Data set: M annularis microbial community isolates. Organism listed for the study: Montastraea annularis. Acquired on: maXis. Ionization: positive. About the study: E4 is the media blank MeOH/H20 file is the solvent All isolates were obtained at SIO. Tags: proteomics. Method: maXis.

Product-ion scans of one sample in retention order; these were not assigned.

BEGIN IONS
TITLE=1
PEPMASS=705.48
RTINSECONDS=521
396.83 22
414.84 25
436.82 24
538.31 23
590.84 28
618.47 22
623.28 31
623.71 26
667.40 26
705.48 100
END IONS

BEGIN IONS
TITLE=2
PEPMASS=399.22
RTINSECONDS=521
237.01 45
291.90 56
301.91 46
344.05 50
357.57 51
366.87 48
367.05 49
377.86 45
379.34 48
399.21 100
END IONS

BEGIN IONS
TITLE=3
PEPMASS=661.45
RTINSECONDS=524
163.03 84
275.86 73
532.77 70
536.85 55
547.80 55
549.78 63
610.71 75
622.73 70
628.75 82
661.46 100
END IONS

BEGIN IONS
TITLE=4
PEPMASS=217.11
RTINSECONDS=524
130.07 36
155.92 30
161.97 34
162.46 33
165.95 34
174.96 33
184.96 56
201.45 34
208.43 33
217.10 100
END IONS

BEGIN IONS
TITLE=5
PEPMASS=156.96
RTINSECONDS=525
124.97 46
125.99 30
126.49 46
130.55 42
130.66 54
131.54 36
133.98 100
134.01 46
143.49 58
156.96 48
END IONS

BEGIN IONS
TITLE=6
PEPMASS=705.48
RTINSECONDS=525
347.21 18
387.85 26
404.99 21
416.26 17
417.84 16
486.80 18
524.84 18
546.78 18
705.47 100
705.53 24
END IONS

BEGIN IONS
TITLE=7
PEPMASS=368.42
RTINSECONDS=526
277.11 45
299.19 43
303.05 42
305.41 48
320.89 65
321.11 45
336.87 44
341.34 53
350.27 43
368.43 100
END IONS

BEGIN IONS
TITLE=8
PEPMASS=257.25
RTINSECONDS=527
206.90 37
214.10 46
222.92 36
231.94 39
232.93 43
233.64 36
234.61 41
236.15 41
237.17 39
257.25 100
END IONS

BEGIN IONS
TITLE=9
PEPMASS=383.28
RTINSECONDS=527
295.20 90
309.55 42
311.07 45
313.20 82
331.21 100
344.89 46
349.23 44
354.99 45
363.22 47
383.28 77
END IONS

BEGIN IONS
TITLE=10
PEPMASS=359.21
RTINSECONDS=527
121.07 31
189.16 35
267.36 32
289.68 43
311.00 32
313.21 100
317.56 39
333.24 51
341.45 37
357.15 32
END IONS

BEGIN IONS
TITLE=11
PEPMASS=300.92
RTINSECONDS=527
155.23 54
215.39 49
231.93 46
235.09 47
240.92 53
257.10 55
257.24 91
282.90 53
290.88 53
301.21 100
END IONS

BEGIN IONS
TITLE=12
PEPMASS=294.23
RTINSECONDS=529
94.94 80
173.89 65
186.92 64
198.08 77
237.60 72
249.04 72
257.24 67
290.58 64
294.14 62
294.24 100
END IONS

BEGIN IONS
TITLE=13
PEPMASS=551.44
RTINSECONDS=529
294.23 40
295.20 100
313.21 72
314.21 30
331.22 79
332.22 31
392.35 31
404.34 43
413.35 64
551.36 39
END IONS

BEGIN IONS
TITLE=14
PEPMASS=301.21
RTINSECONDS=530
101.06 31
204.73 32
212.92 33
238.95 31
248.94 30
257.13 37
258.25 41
279.93 30
299.15 32
301.21 100
END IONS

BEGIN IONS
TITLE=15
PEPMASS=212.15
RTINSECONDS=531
100.98 39
122.06 40
149.94 56
158.93 43
175.63 52
175.96 100
181.93 63
184.10 45
185.96 37
198.13 56
END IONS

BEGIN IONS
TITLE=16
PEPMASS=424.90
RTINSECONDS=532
212.92 37
232.93 43
237.14 43
295.19 40
300.40 35
313.20 100
331.22 46
353.71 49
379.82 40
413.18 48
END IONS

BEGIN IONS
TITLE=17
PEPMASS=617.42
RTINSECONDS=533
311.20 24
320.13 21
329.49 20
449.97 22
473.82 23
515.55 22
536.26 24
615.34 27
617.42 100
617.54 30
END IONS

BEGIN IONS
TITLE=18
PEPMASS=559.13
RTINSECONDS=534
129.06 17
256.89 18
288.97 18
376.85 17
435.84 16
456.82 16
462.86 19
558.88 22
559.13 100
559.39 26
END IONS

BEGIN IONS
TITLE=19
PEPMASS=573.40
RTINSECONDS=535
410.87 25
439.54 28
462.81 25
488.78 23
527.83 24
528.81 26
535.79 29
569.84 26
573.40 100
573.48 24
END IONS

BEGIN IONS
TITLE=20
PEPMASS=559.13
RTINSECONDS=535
95.08 22
355.86 21
414.84 27
417.40 20
447.81 20
477.77 25
536.35 24
557.36 20
559.13 29
559.38 100
END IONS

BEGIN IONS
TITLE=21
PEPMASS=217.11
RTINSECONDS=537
130.01 51
148.93 43
165.95 44
175.95 39
180.95 42
182.93 35
191.95 42
200.93 44
201.44 50
217.10 100
END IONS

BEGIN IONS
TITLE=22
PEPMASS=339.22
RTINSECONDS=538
119.30 28
190.53 26
276.08 27
302.13 27
314.21 27
321.21 39
324.58 26
330.21 35
339.22 100
339.40 27
END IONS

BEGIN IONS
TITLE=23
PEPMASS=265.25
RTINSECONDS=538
111.12 22
121.10 23
194.13 25
205.20 22
211.97 21
212.15 23
230.10 20
232.66 24
246.09 22
265.26 100
END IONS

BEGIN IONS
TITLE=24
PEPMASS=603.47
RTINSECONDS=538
167.25 13
321.21 50
322.21 28
339.22 100
340.22 35
357.23 52
358.24 17
365.09 11
507.82 13
603.47 28
END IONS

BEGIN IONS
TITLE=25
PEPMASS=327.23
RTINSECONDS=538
100.08 23
107.10 17
125.58 18
245.90 15
267.26 15
295.19 16
295.69 18
307.93 17
308.63 15
327.23 100
END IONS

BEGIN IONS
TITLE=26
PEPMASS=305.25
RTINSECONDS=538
160.34 48
205.19 45
212.25 53
245.42 55
276.09 61
277.03 47
285.57 58
305.18 72
305.25 100
305.30 77
END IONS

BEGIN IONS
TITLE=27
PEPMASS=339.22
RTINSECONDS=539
234.46 23
273.88 30
321.21 73
322.22 45
323.23 21
337.22 24
339.15 23
339.22 100
339.26 23
339.30 31
END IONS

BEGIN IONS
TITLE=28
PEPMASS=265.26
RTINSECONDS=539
109.10 38
115.06 41
189.14 45
198.08 36
203.15 40
221.10 41
221.14 38
231.09 39
251.52 38
265.26 100
END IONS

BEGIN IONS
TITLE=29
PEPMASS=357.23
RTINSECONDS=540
142.98 49
162.91 51
170.65 53
196.63 52
222.91 100
246.67 54
258.17 47
268.53 48
298.84 47
321.20 49
END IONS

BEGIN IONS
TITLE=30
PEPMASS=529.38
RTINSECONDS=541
328.22 23
345.05 32
395.21 21
464.81 23
480.99 26
483.52 20
486.22 26
501.38 23
511.32 20
529.37 100
END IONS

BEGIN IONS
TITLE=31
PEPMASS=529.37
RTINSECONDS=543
200.07 18
338.86 21
426.27 19
428.16 26
430.85 18
454.98 18
458.27 25
480.83 17
529.37 100
529.43 22
END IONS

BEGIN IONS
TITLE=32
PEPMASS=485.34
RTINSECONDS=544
185.10 42
241.94 32
275.80 30
315.07 31
350.90 32
400.71 37
432.86 41
439.01 41
447.12 30
485.35 100
END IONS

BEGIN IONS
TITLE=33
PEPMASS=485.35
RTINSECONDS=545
258.92 22
341.23 39
400.83 22
414.17 21
419.78 24
439.43 24
442.19 38
443.31 22
456.87 29
485.35 100
END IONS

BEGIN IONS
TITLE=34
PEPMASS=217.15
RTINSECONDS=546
131.01 47
134.95 30
156.89 37
164.93 50
174.97 46
185.03 30
192.44 42
200.93 37
206.98 40
217.11 100
END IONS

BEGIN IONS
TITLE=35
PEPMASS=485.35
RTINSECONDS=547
300.18 35
323.69 32
336.67 29
354.82 31
359.25 38
397.23 33
408.83 34
427.16 29
485.35 100
485.40 30
END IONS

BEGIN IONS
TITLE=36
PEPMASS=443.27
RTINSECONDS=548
131.00 36
208.10 30
313.18 35
342.24 44
364.31 39
413.37 34
441.26 33
441.32 100
443.26 74
443.29 70
END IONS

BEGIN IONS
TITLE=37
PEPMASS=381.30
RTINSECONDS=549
176.60 17
221.00 15
329.28 19
336.26 16
363.21 16
370.65 21
371.86 18
378.80 20
378.85 15
381.30 100
END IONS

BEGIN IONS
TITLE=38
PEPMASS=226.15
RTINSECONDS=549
161.10 28
178.11 32
180.95 31
191.64 32
193.95 31
194.13 100
194.62 39
203.14 30
212.65 37
214.47 37
END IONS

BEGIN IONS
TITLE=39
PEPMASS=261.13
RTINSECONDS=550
97.10 38
127.35 36
160.23 44
168.52 41
208.27 46
208.60 46
217.15 78
226.15 75
229.44 39
261.13 100
END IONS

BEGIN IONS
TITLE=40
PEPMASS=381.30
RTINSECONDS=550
152.94 25
198.92 22
278.19 20
278.90 21
295.20 23
317.21 22
350.05 31
360.66 24
373.28 26
381.30 100
END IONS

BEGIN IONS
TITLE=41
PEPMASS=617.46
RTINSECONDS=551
134.41 20
320.85 19
398.41 22
456.81 18
490.30 21
491.60 20
515.82 17
524.79 17
588.79 23
617.45 100
END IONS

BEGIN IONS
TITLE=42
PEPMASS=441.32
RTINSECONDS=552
104.91 26
158.96 22
216.91 24
294.88 22
323.23 27
341.23 23
370.38 25
402.38 27
432.65 23
441.32 100
END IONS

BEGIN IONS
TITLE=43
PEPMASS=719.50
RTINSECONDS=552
166.12 22
226.94 20
321.15 20
402.84 19
588.77 20
627.82 21
652.70 22
675.60 25
675.77 19
719.49 100
END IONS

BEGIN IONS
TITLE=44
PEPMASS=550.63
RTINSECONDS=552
116.02 41
273.18 30
289.13 36
416.81 31
456.86 30
460.83 31
480.86 34
500.85 32
547.37 33
550.63 100
END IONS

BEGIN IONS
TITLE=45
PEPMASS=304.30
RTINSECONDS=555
163.06 22
202.89 19
203.14 22
212.24 18
244.47 20
252.01 18
253.77 19
260.64 21
297.60 26
304.30 100
END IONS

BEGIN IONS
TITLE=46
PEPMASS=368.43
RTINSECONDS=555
151.12 41
203.45 37
208.92 41
281.42 35
286.88 37
298.91 42
299.36 42
312.44 38
344.87 35
368.42 100
END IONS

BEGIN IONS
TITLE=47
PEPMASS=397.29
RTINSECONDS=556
162.81 33
240.92 31
258.92 34
294.87 35
296.87 39
308.91 34
312.88 34
316.96 37
330.29 38
397.30 100
END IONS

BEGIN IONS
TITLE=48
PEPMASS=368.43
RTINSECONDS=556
139.01 33
240.84 32
243.21 33
283.88 28
290.90 38
297.90 32
321.13 30
326.36 32
359.25 30
368.42 100
END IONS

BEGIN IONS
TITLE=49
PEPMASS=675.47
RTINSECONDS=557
428.86 29
449.87 30
456.05 31
492.00 30
552.80 30
563.79 28
597.18 28
604.72 31
675.47 100
675.52 50
END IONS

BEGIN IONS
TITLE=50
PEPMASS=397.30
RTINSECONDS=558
242.12 25
283.90 30
299.91 30
309.88 30
327.22 43
327.88 28
372.88 24
373.20 23
395.23 33
397.29 100
END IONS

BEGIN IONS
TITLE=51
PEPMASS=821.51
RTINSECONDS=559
133.02 50
269.15 58
335.22 100
482.83 50
527.78 50
572.82 56
645.47 58
756.24 60
761.23 53
807.76 52
END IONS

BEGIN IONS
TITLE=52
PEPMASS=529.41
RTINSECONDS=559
194.91 31
371.19 38
399.81 33
448.85 58
465.15 37
483.14 34
487.12 39
506.19 41
529.31 34
529.41 100
END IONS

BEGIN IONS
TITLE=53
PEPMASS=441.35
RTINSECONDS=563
284.89 23
332.87 27
374.90 24
400.87 36
405.56 37
414.86 28
422.42 23
422.81 22
441.30 22
441.36 100
END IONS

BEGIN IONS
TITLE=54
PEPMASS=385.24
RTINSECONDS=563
136.93 41
295.21 43
313.36 49
319.89 39
350.31 53
356.92 41
383.28 91
383.33 55
385.24 100
385.28 46
END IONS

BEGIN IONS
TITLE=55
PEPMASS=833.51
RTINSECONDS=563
219.07 46
347.22 100
403.25 53
656.54 49
680.43 52
695.21 54
744.66 54
752.67 53
755.16 65
833.50 69
END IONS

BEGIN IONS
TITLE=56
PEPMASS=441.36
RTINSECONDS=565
252.90 52
291.90 63
352.03 45
352.80 52
369.32 47
402.02 51
438.25 50
439.23 47
441.31 45
441.36 100
END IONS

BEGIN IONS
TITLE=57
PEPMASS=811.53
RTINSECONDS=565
109.10 29
289.22 100
307.22 44
311.26 41
599.47 25
617.48 57
618.46 26
618.50 26
635.49 29
809.54 36
END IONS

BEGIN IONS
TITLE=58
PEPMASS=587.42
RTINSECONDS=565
264.76 15
336.84 17
339.29 19
361.27 18
502.95 20
584.34 18
584.37 15
587.25 15
587.42 100
587.55 14
END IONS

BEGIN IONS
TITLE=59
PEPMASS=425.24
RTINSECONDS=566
158.09 23
182.60 23
191.62 22
219.11 21
337.22 100
337.72 83
360.85 24
363.18 30
381.19 22
382.20 24
END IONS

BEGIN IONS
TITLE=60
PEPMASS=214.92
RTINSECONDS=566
113.29 66
155.08 56
174.99 59
177.92 52
188.36 60
195.63 54
200.95 76
208.15 51
213.14 100
215.15 67
END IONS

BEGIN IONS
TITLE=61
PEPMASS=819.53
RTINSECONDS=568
193.07 27
302.82 37
347.22 38
488.00 24
496.29 22
567.25 25
700.77 31
705.71 25
776.49 23
819.52 100
END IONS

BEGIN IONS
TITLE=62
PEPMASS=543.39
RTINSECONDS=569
212.93 34
236.94 38
260.91 36
322.87 34
360.88 33
379.87 37
395.29 41
418.25 47
447.22 52
543.38 100
END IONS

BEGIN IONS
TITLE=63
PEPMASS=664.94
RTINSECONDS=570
158.96 83
222.98 71
261.14 71
567.75 72
618.44 100
662.16 83
662.44 71
662.77 74
664.63 91
664.94 74
END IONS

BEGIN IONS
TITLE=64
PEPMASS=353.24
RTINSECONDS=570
108.79 59
216.09 45
240.92 56
253.29 50
282.27 39
291.02 48
296.88 44
313.30 100
350.31 42
351.28 40
END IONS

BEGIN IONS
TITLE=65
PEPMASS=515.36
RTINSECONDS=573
173.16 40
242.93 36
289.96 40
428.81 38
459.89 45
461.79 38
490.80 37
512.85 42
513.11 41
515.36 100
END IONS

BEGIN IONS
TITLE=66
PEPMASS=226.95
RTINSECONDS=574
115.56 42
182.45 40
185.12 50
203.14 37
203.64 42
204.63 36
204.89 40
212.15 100
221.15 40
227.16 68
END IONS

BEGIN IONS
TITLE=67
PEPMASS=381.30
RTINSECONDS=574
252.88 51
270.28 44
314.87 54
316.34 60
350.28 51
353.87 61
374.21 42
379.19 42
379.32 51
381.30 100
END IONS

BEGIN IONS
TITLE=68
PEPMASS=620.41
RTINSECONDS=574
384.15 15
390.13 14
449.81 15
554.80 15
572.76 17
581.75 14
617.50 16
618.43 22
620.41 100
620.51 14
END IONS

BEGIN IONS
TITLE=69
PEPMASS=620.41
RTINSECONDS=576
324.89 15
399.20 17
400.25 16
496.79 14
508.28 16
526.84 15
559.80 14
609.92 16
618.47 21
620.41 100
END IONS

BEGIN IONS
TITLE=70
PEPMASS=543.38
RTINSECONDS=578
293.30 30
306.86 34
310.91 27
362.87 30
386.30 35
493.76 29
500.86 27
506.82 35
510.50 33
543.39 100
END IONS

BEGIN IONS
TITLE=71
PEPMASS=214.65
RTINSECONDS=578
126.97 93
155.08 59
164.98 50
169.14 80
186.12 100
192.91 64
202.11 66
203.14 73
212.15 86
213.09 54
END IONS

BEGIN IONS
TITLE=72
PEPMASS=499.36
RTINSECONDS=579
127.94 39
214.12 46
370.87 36
398.85 37
409.83 32
410.83 33
450.71 32
452.84 35
454.84 32
499.36 100
END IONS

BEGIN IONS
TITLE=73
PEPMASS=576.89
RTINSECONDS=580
220.63 37
297.33 35
341.23 34
408.82 41
436.86 32
514.82 35
530.77 33
557.84 36
575.38 58
576.89 100
END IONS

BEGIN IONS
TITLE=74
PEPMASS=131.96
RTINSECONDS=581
108.05 55
111.94 33
115.39 6
129.85 24
130.16 100
130.27 29
END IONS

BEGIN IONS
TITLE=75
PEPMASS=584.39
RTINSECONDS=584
384.83 39
443.78 50
486.24 54
513.87 40
518.81 39
548.79 43
554.88 39
562.38 48
563.36 44
584.37 100
END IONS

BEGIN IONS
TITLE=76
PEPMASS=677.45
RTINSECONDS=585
274.16 36
333.96 33
349.28 35
415.12 36
424.84 37
524.84 44
541.71 33
632.69 42
675.47 74
677.46 100
END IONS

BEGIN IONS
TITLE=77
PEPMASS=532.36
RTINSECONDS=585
213.40 33
408.89 31
427.72 38
491.19 31
507.23 31
511.15 31
522.15 30
529.89 31
530.35 31
532.36 100
END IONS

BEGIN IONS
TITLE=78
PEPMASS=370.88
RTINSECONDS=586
211.14 26
341.24 29
346.92 29
349.86 46
367.41 40
368.27 27
368.42 100
369.21 38
369.26 27
371.16 67
END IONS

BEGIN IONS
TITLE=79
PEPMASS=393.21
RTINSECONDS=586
156.98 35
259.94 34
266.94 40
277.85 58
280.86 35
329.23 39
331.22 48
359.28 45
391.10 42
393.21 100
END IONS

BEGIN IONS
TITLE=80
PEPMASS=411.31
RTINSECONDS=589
300.85 31
323.22 100
324.23 33
327.21 33
341.24 72
342.23 30
352.74 35
359.26 58
363.24 32
370.13 33
END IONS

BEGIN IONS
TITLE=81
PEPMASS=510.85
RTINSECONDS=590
199.63 24
280.66 20
350.66 23
359.25 22
466.19 20
466.85 20
471.18 22
471.42 20
509.26 42
510.85 100
END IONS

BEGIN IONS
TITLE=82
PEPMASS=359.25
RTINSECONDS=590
153.05 61
164.61 100
222.94 66
285.27 57
296.87 61
313.10 59
315.97 85
346.29 61
359.24 90
359.27 59
END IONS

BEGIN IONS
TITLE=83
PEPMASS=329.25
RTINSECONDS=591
140.86 20
215.86 17
230.25 16
285.28 18
286.08 20
286.28 17
305.08 16
308.71 17
309.91 22
329.24 100
END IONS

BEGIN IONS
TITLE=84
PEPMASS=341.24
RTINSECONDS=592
189.07 63
240.24 55
264.58 49
295.56 45
318.89 41
323.23 50
324.23 54
341.23 100
341.33 43
341.40 42
END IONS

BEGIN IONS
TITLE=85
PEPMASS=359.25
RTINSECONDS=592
145.05 42
158.96 47
181.10 44
226.95 100
243.09 59
271.92 51
285.28 43
286.28 51
288.92 51
359.26 47
END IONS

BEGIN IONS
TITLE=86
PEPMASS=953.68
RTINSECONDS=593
337.17 29
713.67 26
734.70 27
792.36 25
798.61 27
860.06 31
876.63 38
914.74 27
949.71 29
953.68 100
END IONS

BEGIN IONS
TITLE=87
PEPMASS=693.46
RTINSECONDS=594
240.92 39
288.92 43
305.08 38
330.19 37
360.25 47
416.88 43
488.82 55
554.89 40
632.74 44
693.47 100
END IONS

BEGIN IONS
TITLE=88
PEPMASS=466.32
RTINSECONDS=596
104.69 18
146.09 20
278.91 14
303.94 14
329.18 16
359.24 13
372.89 14
422.84 17
432.82 15
466.32 100
END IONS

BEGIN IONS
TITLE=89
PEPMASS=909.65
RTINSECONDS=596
398.88 28
595.16 27
614.77 28
727.52 31
791.43 25
816.13 25
821.87 25
842.46 28
874.72 27
909.65 100
END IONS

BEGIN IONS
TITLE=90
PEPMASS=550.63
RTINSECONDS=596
108.92 32
390.84 29
439.83 32
470.80 55
473.14 32
512.23 45
547.33 35
547.39 40
550.47 42
550.64 100
END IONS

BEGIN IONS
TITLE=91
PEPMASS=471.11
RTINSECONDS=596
116.06 24
252.90 28
286.14 20
288.04 29
289.79 23
337.17 27
341.24 25
384.93 20
469.31 35
471.33 100
END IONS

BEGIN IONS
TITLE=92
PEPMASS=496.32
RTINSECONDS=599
113.30 42
190.90 35
226.95 100
257.18 39
362.93 36
405.85 46
463.82 43
466.33 51
494.58 37
496.31 46
END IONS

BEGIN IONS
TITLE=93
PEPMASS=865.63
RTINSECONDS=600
220.93 15
430.87 15
566.75 16
569.73 15
678.04 16
703.67 23
792.72 16
809.14 25
863.59 21
865.62 100
END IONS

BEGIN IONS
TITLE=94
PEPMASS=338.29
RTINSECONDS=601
134.10 39
149.13 16
204.95 11
256.27 11
266.19 12
270.97 11
284.21 14
286.94 11
296.32 12
338.28 100
END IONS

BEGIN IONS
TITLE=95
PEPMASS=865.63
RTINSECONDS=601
329.24 12
532.68 14
674.89 12
688.71 12
703.22 12
706.66 17
720.68 17
761.08 16
771.76 14
865.62 100
END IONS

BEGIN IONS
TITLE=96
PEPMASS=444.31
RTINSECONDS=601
96.44 51
186.38 43
226.95 45
330.90 41
334.85 41
411.31 66
441.26 45
442.32 50
444.30 100
444.64 44
END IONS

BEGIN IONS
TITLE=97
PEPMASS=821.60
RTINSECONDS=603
203.00 20
360.32 17
374.90 20
402.85 19
419.35 18
420.86 17
584.90 17
689.70 21
740.88 26
821.60 100
END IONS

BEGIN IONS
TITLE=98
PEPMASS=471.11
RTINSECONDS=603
116.05 38
172.00 43
172.12 57
220.94 42
321.95 37
326.88 38
469.33 38
471.11 100
471.32 93
471.37 49
END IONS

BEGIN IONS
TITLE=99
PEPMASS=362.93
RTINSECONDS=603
147.37 52
151.11 44
158.96 98
169.08 56
226.96 100
228.96 47
312.89 44
324.24 51
335.91 43
362.89 53
END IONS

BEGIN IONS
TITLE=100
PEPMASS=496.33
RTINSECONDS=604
226.95 100
287.33 46
294.94 47
362.92 72
365.83 71
408.35 47
417.82 52
453.23 48
494.54 49
496.34 56
END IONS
